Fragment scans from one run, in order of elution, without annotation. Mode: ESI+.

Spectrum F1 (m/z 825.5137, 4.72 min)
114.088 22
116.117 29
117.075 22
142.124 21
158.117 100
169.086 27
181.123 28
276.155 22
315.999 22
459.001 22
577.083 22
669.353 26
788.912 25
825.513 29

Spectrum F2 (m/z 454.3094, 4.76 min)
115.089 19
131.078 33
134.113 22
140.847 21
145.095 100
169.987 21
202.134 19
263.173 38
264.171 33
278.010 19
280.134 21
302.849 21
304.195 21
446.739 19

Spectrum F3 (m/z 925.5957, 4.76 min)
246.168 12
247.023 9
289.909 9
546.707 8
565.970 10
677.997 10
690.045 9
746.355 8
789.992 17
922.013 100
922.999 28
923.125 10
923.996 9
924.045 11

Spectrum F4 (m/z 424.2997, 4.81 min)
53.964 21
91.060 22
101.071 100
130.064 24
133.101 34
158.867 23
160.106 24
164.148 20
186.090 21
233.159 21
274.862 24
341.059 20
359.247 25
375.165 20

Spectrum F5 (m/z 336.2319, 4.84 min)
136.017 16
145.098 100
147.984 17
157.099 32
227.874 56
250.177 37
257.109 46
295.910 55

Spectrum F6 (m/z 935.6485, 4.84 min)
105.872 6
133.098 10
133.179 6
145.097 89
146.098 8
164.154 7
195.956 7
204.134 42
277.189 21
278.191 7
336.223 21
468.261 7
468.322 100
469.325 26

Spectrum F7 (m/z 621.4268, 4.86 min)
97.027 6
157.078 6
195.105 7
273.163 5
279.133 7
303.886 6
389.255 6
447.307 6
454.785 6
506.280 11
545.363 7
581.783 6
605.456 6
621.421 100

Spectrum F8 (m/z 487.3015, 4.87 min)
127.020 4
144.182 4
195.111 17
209.023 4
222.119 4
223.108 3
226.115 100
227.116 15
262.757 3
327.174 4
329.164 4
355.219 4
358.209 78
359.211 7

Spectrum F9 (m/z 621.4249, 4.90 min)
192.034 2
279.941 2
285.190 2
290.156 2
353.165 2
409.962 2
445.437 2
487.321 2
493.198 2
510.789 2
516.934 2
528.282 2
553.948 2
621.416 100

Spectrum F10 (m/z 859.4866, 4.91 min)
248.091 20
263.166 29
279.142 22
391.212 28
407.816 18
423.216 18
454.210 18
457.909 20
597.343 22
609.335 17
699.198 20
701.376 27
755.439 24
859.474 100

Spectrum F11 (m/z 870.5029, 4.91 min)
107.965 30
170.078 36
381.250 33
522.038 32
551.669 30
565.460 37
581.334 50
582.359 32
595.327 60
618.289 36
651.334 30
843.491 100
843.548 33
844.507 60

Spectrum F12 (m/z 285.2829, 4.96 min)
105.071 100
158.085 41
168.809 44
171.100 46
174.993 44
183.035 43
183.099 39
185.106 45
185.130 61
187.091 62
198.150 44
211.120 43
218.064 49
228.139 40

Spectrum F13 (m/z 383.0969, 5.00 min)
154.065 50
158.978 74
159.981 41
181.075 84
182.082 90
202.028 50
217.053 100
219.048 65
233.049 48
281.009 56
298.037 91
300.033 41
324.020 59
326.018 40

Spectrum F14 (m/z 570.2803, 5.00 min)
89.860 27
196.941 20
220.097 21
299.096 21
303.241 21
311.100 66
312.111 21
354.139 42
355.042 24
355.139 33
398.129 40
414.160 31
440.134 100
458.152 56

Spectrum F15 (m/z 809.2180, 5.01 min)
134.005 19
201.854 16
220.936 15
225.103 15
250.167 20
280.944 17
285.062 100
286.069 31
287.066 17
304.089 21
410.925 18
429.137 18
549.080 27
563.099 18

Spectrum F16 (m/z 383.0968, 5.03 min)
105.066 32
160.166 34
182.086 56
183.091 32
189.077 33
192.056 36
217.007 33
217.048 32
298.039 100
299.094 60
333.018 36
337.052 33
337.082 36
342.149 34

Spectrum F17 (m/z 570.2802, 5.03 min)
111.034 44
175.080 46
216.120 46
321.221 44
355.147 50
359.032 43
414.165 100
415.178 55
437.698 51
440.139 50
458.150 61
459.160 40
479.896 43
552.268 42

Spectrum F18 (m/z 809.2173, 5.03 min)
156.953 52
168.995 47
285.061 100
286.061 46
304.886 39
357.879 46
408.017 54
456.862 50
491.185 40
501.226 46
514.015 47
515.618 53
579.053 43
598.598 69

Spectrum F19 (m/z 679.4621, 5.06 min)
133.977 20
189.053 26
259.018 24
263.144 22
301.151 27
323.125 19
333.111 19
359.202 20
366.092 20
406.110 21
436.308 23
504.038 21
532.747 27
679.453 100

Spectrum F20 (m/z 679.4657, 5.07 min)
273.173 8
294.884 9
332.963 8
342.866 9
361.901 10
392.817 10
437.661 10
453.118 8
460.511 8
481.468 9
541.165 9
644.859 9
668.045 8
679.456 100

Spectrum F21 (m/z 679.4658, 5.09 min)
192.122 5
326.771 4
379.163 5
484.508 4
503.844 4
516.388 4
524.780 5
536.771 5
550.031 4
594.230 5
604.345 6
613.643 4
643.268 4
679.459 100

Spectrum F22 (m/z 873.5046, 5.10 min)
211.091 22
291.160 22
309.165 21
418.261 25
467.230 38
480.254 25
526.277 24
595.346 24
769.423 28
769.437 28
769.452 23
770.453 24
770.469 31
873.493 100

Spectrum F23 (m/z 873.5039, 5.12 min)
258.973 30
291.140 33
294.136 30
405.231 44
423.241 33
465.019 31
528.507 34
719.020 32
769.157 34
807.258 40
823.123 33
832.423 28
843.479 29
873.500 100

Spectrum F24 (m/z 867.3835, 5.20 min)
147.007 4
257.023 4
303.123 4
369.990 6
372.867 5
416.073 4
437.177 7
439.194 4
453.162 100
453.241 5
454.168 19
455.171 13
533.133 5
538.038 5

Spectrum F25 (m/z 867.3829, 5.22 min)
208.916 3
227.126 3
234.955 3
254.975 3
303.130 3
315.305 3
321.724 3
333.860 3
421.433 3
427.773 3
452.334 3
453.165 100
454.168 19
455.168 12

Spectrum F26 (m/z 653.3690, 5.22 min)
169.966 19
187.033 18
203.997 21
229.943 21
243.092 18
258.147 16
313.988 16
340.900 17
369.921 13
382.841 22
419.821 20
437.188 100
438.199 50
472.828 14

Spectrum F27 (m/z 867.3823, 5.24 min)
156.931 5
282.950 5
289.810 4
304.667 5
329.926 5
357.142 4
441.258 6
453.169 100
454.168 23
455.171 17
503.810 6
579.054 5
618.493 5
639.216 5

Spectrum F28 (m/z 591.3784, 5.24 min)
145.098 24
156.084 26
218.929 32
291.962 24
369.050 24
389.165 20
394.199 20
411.822 22
437.204 18
438.194 21
471.852 21
545.353 19
589.441 19
591.373 100

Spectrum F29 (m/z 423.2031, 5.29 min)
136.921 25
196.922 28
200.964 30
210.066 26
222.938 26
243.051 33
266.900 26
295.192 26
330.367 34
332.926 28
342.086 37
354.192 40
377.170 26
423.202 100

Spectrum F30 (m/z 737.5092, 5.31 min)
231.125 7
238.911 8
248.038 7
351.130 7
427.869 6
437.182 16
484.179 11
500.769 10
505.286 7
549.750 7
563.362 9
589.726 8
728.321 9
737.499 100

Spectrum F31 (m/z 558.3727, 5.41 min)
101.098 23
127.083 17
136.093 20
138.146 18
145.097 100
185.005 19
204.134 21
223.150 25
235.948 18
372.214 18
422.840 17
437.048 23
471.043 21
507.973 18

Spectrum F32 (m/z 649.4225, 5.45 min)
67.922 20
140.060 20
140.076 22
253.079 23
332.908 19
365.164 25
372.238 29
407.930 21
480.970 22
545.360 31
603.374 26
603.413 40
617.583 19
649.414 100

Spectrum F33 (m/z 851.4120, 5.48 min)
90.878 6
197.763 6
271.885 6
303.115 6
417.419 6
437.192 100
437.270 6
438.192 32
438.382 7
439.196 11
441.990 7
471.165 8
536.540 7
616.772 6

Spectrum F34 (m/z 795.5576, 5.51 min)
146.899 11
296.997 11
323.161 11
384.889 12
438.120 11
448.773 11
563.877 11
609.645 10
613.208 10
685.942 11
698.894 11
714.976 11
726.501 12
795.547 100

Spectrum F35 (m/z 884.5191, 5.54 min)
389.241 20
451.243 42
452.249 21
455.216 15
464.257 16
581.339 19
595.358 35
596.362 16
753.451 58
754.448 21
755.454 14
857.500 42
858.513 22
884.509 100

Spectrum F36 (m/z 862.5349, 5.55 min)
97.074 48
114.095 39
116.103 41
141.066 34
141.100 41
156.103 100
164.107 45
183.114 100
239.126 43
380.242 45
381.253 36
398.254 49
522.326 37
571.369 40

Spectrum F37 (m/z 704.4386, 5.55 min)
116.104 27
141.062 24
141.100 30
156.101 100
156.129 25
256.002 26
296.184 31
324.798 25
325.203 26
380.295 31
399.241 27
433.880 28
452.241 28
702.924 27

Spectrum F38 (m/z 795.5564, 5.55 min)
162.071 13
440.079 19
461.199 13
516.066 17
525.865 15
572.083 16
604.608 14
609.114 13
609.807 13
665.265 14
737.513 14
743.910 13
779.836 14
795.548 100

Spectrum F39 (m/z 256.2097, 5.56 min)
105.068 28
119.961 19
126.062 30
141.001 18
156.082 20
171.107 100
182.951 25
184.112 47
185.019 24
196.910 19
207.030 19
208.922 18
212.150 30
239.151 20

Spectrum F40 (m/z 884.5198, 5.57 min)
310.172 18
389.242 18
451.240 50
452.244 16
552.315 16
564.361 17
581.329 16
595.350 38
596.359 19
753.441 56
754.439 17
857.504 31
858.493 26
884.507 100

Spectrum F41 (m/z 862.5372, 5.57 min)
114.090 19
116.109 31
125.094 18
127.112 20
142.129 22
156.101 100
183.114 29
210.151 20
249.168 21
260.205 20
289.184 33
380.246 43
398.252 30
517.116 19

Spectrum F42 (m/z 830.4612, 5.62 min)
167.838 74
238.751 83
309.165 76
366.150 78
422.182 72
423.219 91
424.197 100
437.191 71
510.282 73
565.352 94
581.346 88
598.368 74
726.371 76
727.391 91

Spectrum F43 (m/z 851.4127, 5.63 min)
277.957 13
301.967 11
341.103 11
348.967 10
380.245 14
401.782 12
437.191 100
438.193 17
438.305 11
507.911 11
550.408 11
578.810 12
633.091 10
715.497 12

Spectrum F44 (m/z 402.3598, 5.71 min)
123.118 26
133.059 19
140.895 21
156.037 21
163.038 24
189.924 18
224.936 21
240.779 18
248.725 19
249.966 23
283.263 100
284.262 18
285.268 17
365.392 17

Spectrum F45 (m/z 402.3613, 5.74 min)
131.090 25
131.960 18
132.104 25
168.951 21
173.084 23
262.222 30
283.262 100
284.267 27
285.258 19
296.863 22
314.373 24
323.390 19
340.317 21
357.187 23

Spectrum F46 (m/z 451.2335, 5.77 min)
159.060 77
173.996 65
243.132 70
246.907 81
272.962 60
307.086 91
334.133 93
334.861 77
385.170 81
386.847 100
392.887 72
408.174 100
412.250 65
449.262 81

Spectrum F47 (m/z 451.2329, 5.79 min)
62.062 51
109.101 59
186.085 73
188.105 57
201.167 60
201.871 51
241.923 51
245.237 73
292.041 70
330.910 60
344.852 83
405.269 54
407.263 66
451.229 100

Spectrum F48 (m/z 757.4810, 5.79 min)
260.176 83
288.917 68
315.168 80
341.184 83
348.175 73
398.903 68
407.194 100
411.854 68
479.766 63
486.797 77
630.845 87
651.085 80
751.180 72
754.359 83

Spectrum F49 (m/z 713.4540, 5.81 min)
133.979 13
155.064 12
182.951 11
187.944 11
248.929 12
301.162 12
303.141 12
348.915 12
350.158 13
375.212 11
394.764 13
473.834 18
496.586 14
713.446 100

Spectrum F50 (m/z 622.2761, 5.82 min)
191.095 20
256.086 19
311.066 21
312.065 22
329.070 23
367.120 21
371.112 19
407.173 31
604.254 100
605.257 56
605.300 28
606.258 23
614.062 20
622.273 89

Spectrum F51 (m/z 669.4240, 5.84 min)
158.969 11
200.118 10
215.081 12
269.115 10
287.187 10
331.171 14
334.923 11
393.333 11
407.185 11
408.166 10
458.224 11
528.795 10
662.644 11
669.419 100

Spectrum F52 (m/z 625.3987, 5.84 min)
100.980 32
111.045 24
127.035 31
180.101 26
311.068 36
371.129 28
408.192 26
498.137 26
510.363 26
583.228 32
604.265 33
605.256 100
622.271 41
623.288 31

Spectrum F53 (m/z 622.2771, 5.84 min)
232.091 21
244.126 22
278.229 21
311.056 38
314.108 62
368.117 21
369.126 23
371.086 36
387.446 23
429.707 22
604.261 100
605.277 65
605.680 22
622.272 61

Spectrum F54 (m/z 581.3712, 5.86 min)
111.041 4
127.040 6
155.059 5
169.078 4
184.102 5
243.117 5
278.049 4
317.082 5
332.169 5
362.767 5
500.776 4
510.276 5
579.417 6
581.365 100

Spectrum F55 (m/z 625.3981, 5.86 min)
230.057 15
271.154 25
294.733 15
311.057 25
339.115 22
341.117 16
367.357 15
371.105 15
605.256 27
606.253 17
622.272 19
622.905 16
623.267 21
625.390 100

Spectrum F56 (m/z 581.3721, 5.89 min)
175.025 23
190.927 23
211.922 24
224.945 30
232.051 38
239.117 27
264.913 23
297.072 27
297.199 32
371.367 26
384.971 32
489.709 32
509.257 23
581.364 100

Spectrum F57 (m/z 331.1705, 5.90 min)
91.054 24
100.992 25
121.064 30
149.094 28
150.095 46
161.904 23
187.026 59
206.928 29
219.044 100
221.052 25
240.260 57
242.931 26
260.915 32
261.832 26

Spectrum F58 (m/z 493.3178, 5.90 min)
142.062 11
201.077 12
239.943 11
259.121 12
265.176 10
267.795 13
293.144 13
313.034 11
324.236 11
335.383 14
360.184 11
382.200 14
421.218 13
493.312 100

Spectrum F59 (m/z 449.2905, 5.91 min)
152.077 19
180.090 17
180.903 20
199.101 16
231.086 17
232.789 16
236.041 19
275.018 16
277.019 22
295.206 25
383.153 38
387.154 17
401.159 17
449.287 100

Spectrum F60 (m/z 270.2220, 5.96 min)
58.909 30
143.072 19
151.055 21
154.903 22
166.084 19
169.093 25
170.093 28
171.103 100
172.111 45
180.958 23
184.109 26
196.107 18
198.137 36
270.221 60

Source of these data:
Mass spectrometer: maXis
Run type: standard
Extract: methanol
Dose: 10 µM
Study: NIH Pharmacologically Active Library
